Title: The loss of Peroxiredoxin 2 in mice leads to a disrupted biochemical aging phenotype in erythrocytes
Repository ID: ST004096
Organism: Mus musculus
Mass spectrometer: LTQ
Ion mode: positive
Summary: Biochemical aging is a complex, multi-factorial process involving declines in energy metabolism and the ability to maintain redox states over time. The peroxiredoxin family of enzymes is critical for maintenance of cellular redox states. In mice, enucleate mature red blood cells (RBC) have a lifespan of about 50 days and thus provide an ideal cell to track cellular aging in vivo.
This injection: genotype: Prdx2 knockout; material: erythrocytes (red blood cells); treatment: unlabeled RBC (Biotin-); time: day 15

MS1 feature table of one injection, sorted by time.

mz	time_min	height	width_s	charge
773.6	5.53	3.8e4	4	-
969.2	5.53	3.1e4	4	-
859.9	5.53	2.6e4	2	-
403.4	5.53	2.5e4	5	-
453.3	5.53	2.3e4	6	-
638.2	5.53	2.2e4	3	-
482.0	5.53	2.1e4	3	-
769.5	5.53	2.1e4	2	-
877.7	5.53	1.9e4	4	-
495.5	5.53	1.4e4	3	-
247.2	5.53	1.2e4	4	-
910.2	5.53	1.1e4	5	-
636.4	5.54	5.6e4	2	-
160.3	5.54	4.2e4	3	-
556.4	5.54	3.2e4	6	-
600.3	5.54	3.0e4	4	-
628.0	5.54	2.9e4	3	-
644.4	5.54	2.4e4	3	-
854.6	5.54	2.4e4	3	-
648.2	5.54	2.3e4	14	-
752.5	5.54	2.0e4	5	-
823.6	5.54	1.9e4	3	-
374.1	5.54	1.8e4	3	-
750.2	5.54	1.7e4	4	-
193.1	5.54	1.5e4	4	-
155.1	5.54	1.4e4	8	-
683.9	5.54	1.2e4	2	-
469.4	5.55	6.5e4	2	-
378.4	5.55	5.3e4	2	-
831.6	5.55	4.3e4	4	-
147.2	5.55	3.6e4	18	-
315.3	5.55	3.5e4	2	-
452.2	5.55	3.4e4	2	-
244.2	5.55	3.2e4	4	-
621.5	5.55	2.7e4	2	-
561.4	5.55	2.4e4	12	-
875.7	5.55	2.4e4	4	-
517.5	5.55	2.3e4	6	-
513.4	5.55	2.1e4	9	-
880.2	5.55	1.9e4	3	-
788.3	5.55	1.9e4	3	-
753.6	5.55	1.8e4	3	-
461.6	5.55	1.7e4	2	-
801.1	5.55	1.7e4	2	-
163.2	5.55	1.6e4	14	-
467.2	5.55	1.5e4	5	-
519.3	5.55	1.5e4	4	-
848.6	5.55	1.4e4	2	-
219.2	5.55	1.2e4	5	-
897.5	5.55	1.2e4	6	-
148.3	5.55	1.2e4	5	-
524.5	5.55	1.1e4	3	-
176.1	5.55	9.5e3	4	-
468.3	5.55	5.1e4	2	-
424.2	5.55	4.9e4	2	-
496.3	5.55	4.2e4	2	-
512.2	5.55	3.1e4	3	-
728.5	5.55	2.9e4	2	-
856.3	5.55	2.5e4	3	1
732.9	5.55	2.3e4	4	-
518.4	5.55	2.1e4	4	-
844.4	5.55	1.9e4	3	-
787.4	5.55	1.6e4	5	-
700.3	5.55	1.6e4	2	-
849.6	5.55	1.5e4	3	-
906.4	5.55	1.2e4	4	-
260.1	5.55	1.1e4	4	-
678.4	5.55	1.0e4	2	-
380.2	5.56	6.7e4	2	-
341.3	5.56	4.3e4	6	-
340.2	5.56	2.9e4	4	-
713.3	5.56	2.8e4	2	-
177.0	5.56	2.7e4	4	-
290.1	5.56	1.8e4	3	-
852.5	5.56	1.4e4	2	-
328.1	5.57	6.4e4	2	-
666.2	5.57	3.1e4	4	-
971.6	5.57	2.6e4	12	-
351.3	5.57	2.1e4	11	-
668.2	5.57	2.1e4	2	-
540.3	5.57	1.5e4	2	-
492.3	5.57	1.1e4	10	-
757.6	5.57	9.0e3	3	-
191.2	5.57	1.6e4	2	-
734.5	5.57	1.5e4	3	-
977.5	5.57	1.1e4	3	-
706.5	5.58	7.1e4	5	-
270.4	5.58	5.3e4	2	-
650.5	5.58	3.2e4	4	-
772.2	5.59	1.2e4	2	-
697.6	5.59	1.1e4	6	-
839.1	5.59	1.1e4	4	-
437.0	5.59	9.4e3	2	-
694.6	5.59	6.2e4	2	1
864.4	5.59	2.1e4	7	-
820.1	5.59	1.5e4	3	-
661.6	5.59	9.7e3	3	-
707.4	5.60	2.7e4	5	-
693.7	5.60	1.7e4	2	-
138.2	5.60	1.0e4	2	-
